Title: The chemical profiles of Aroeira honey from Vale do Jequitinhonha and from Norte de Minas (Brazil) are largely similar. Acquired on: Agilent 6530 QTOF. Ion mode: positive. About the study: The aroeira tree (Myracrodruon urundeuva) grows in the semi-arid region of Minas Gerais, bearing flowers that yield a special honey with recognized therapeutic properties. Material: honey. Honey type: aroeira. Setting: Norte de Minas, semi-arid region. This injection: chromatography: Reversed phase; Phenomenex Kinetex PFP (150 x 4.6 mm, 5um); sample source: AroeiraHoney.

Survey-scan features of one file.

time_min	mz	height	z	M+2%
8.03	387.116	1.2e3	-	-
8.03	126.949	1.1e3	-	-
8.04	309.097	4.9e3	1	-
8.04	110.975	2.9e3	-	-
8.04	530.203	1.3e3	-	-
8.05	138.964	1.5e3	-	-
8.06	231.122	1.7e3	-	-
8.06	441.803	1.2e3	-	-
8.06	128.142	1.2e3	-	-
8.07	114.092	3.9e3	-	-
8.07	258.077	2.0e3	-	-
8.07	208.096	1.2e3	-	-
8.08	192.101	4.3e3	1	-
8.08	295.124	1.6e3	-	-
8.08	178.086	2.4e3	-	-
8.08	368.106	2.0e3	-	-
8.08	194.119	1.1e3	-	-
8.09	132.081	4.5e3	-	-
8.09	265.022	1.7e3	-	-
8.09	217.105	1.1e3	-	-
8.10	261.128	1.8e3	-	-
8.10	323.073	1.5e3	-	-
8.10	122.967	1.4e3	-	-
8.10	223.061	1.3e3	-	-
8.10	111.044	1.2e3	-	-
8.11	149.057	2.5e3	-	-
8.12	132.044	4.8e3	-	-
8.12	238.109	1.5e3	-	-
8.12	104.050	1.5e3	-	-
8.13	245.099	5.4e3	-	-
8.13	329.173	1.5e3	-	-
8.13	137.964	1.4e3	-	-
8.13	105.033	1.4e3	-	-
8.13	331.129	4.7e3	1	-
8.13	242.093	4.2e3	-	-
8.13	273.186	1.1e3	-	-
8.13	530.209	1.1e3	-	-
8.14	105.070	5.0e3	-	-
8.14	150.126	2.2e3	-	-
8.14	237.109	1.2e3	-	-
8.15	320.186	5.3e3	1	-
8.15	135.080	5.2e3	1	-
8.15	257.092	3.4e3	1	-
8.15	161.058	1.7e3	-	-
8.16	266.138	3.7e3	1	-
8.16	107.049	2.6e3	-	-
8.16	150.128	2.3e3	-	-
8.16	204.064	2.2e3	-	-
8.17	485.212	1.4e3	-	-
8.18	165.055	1.9e3	-	-
8.19	323.112	1.2e3	-	-
8.19	216.978	1.1e3	-	-
8.20	167.106	1.9e3	-	-
8.20	398.182	1.8e3	-	-
8.20	565.272	1.3e3	-	-
8.21	371.168	5.0e3	1	-
8.22	106.065	5.0e3	-	-
8.22	451.170	3.3e3	-	-
8.22	118.918	2.9e3	-	-
8.22	158.059	1.8e3	-	-
8.22	279.159	1.5e3	-	-
8.22	419.315	1.1e3	-	-
8.23	225.110	4.6e3	-	-
8.23	158.062	1.7e3	-	-
8.24	218.066	2.4e3	-	-
8.24	390.134	1.6e3	-	-
8.24	141.959	1.4e3	-	-
8.24	139.112	1.1e3	-	-
8.24	121.100	1.3e3	-	-
8.24	107.082	1.3e3	-	-
8.24	258.112	1.2e3	-	-
8.24	140.955	1.1e3	-	-
8.24	351.084	1.1e3	-	-
8.25	149.059	1.7e3	-	-
8.25	465.188	1.6e3	1	-
8.25	217.102	1.4e3	-	-
8.25	411.115	1.3e3	-	-
8.25	244.100	1.3e3	-	-
8.25	368.206	1.3e3	-	-
8.25	123.080	1.1e3	-	-
8.25	194.117	1.1e3	-	-
8.25	205.097	1.1e3	-	-
8.26	271.107	1.3e3	-	-
8.26	156.079	1.3e3	-	-
8.26	183.097	1.1e3	-	-
8.27	146.060	3.9e3	-	-
8.27	332.119	2.2e3	-	-
8.27	533.216	1.4e3	-	-
8.27	353.303	1.4e3	-	-
8.27	294.133	1.4e3	-	-
8.28	303.135	4.1e3	-	-
8.28	276.123	3.3e3	-	-
8.28	165.064	1.6e3	-	-
8.28	152.903	1.5e3	-	-
8.28	126.967	1.2e3	-	-
8.29	321.144	4.3e3	1	-
8.29	180.065	2.8e3	-	-
8.29	135.043	2.3e3	-	-
8.29	290.113	2.3e3	-	-
8.29	211.088	2.3e3	-	-
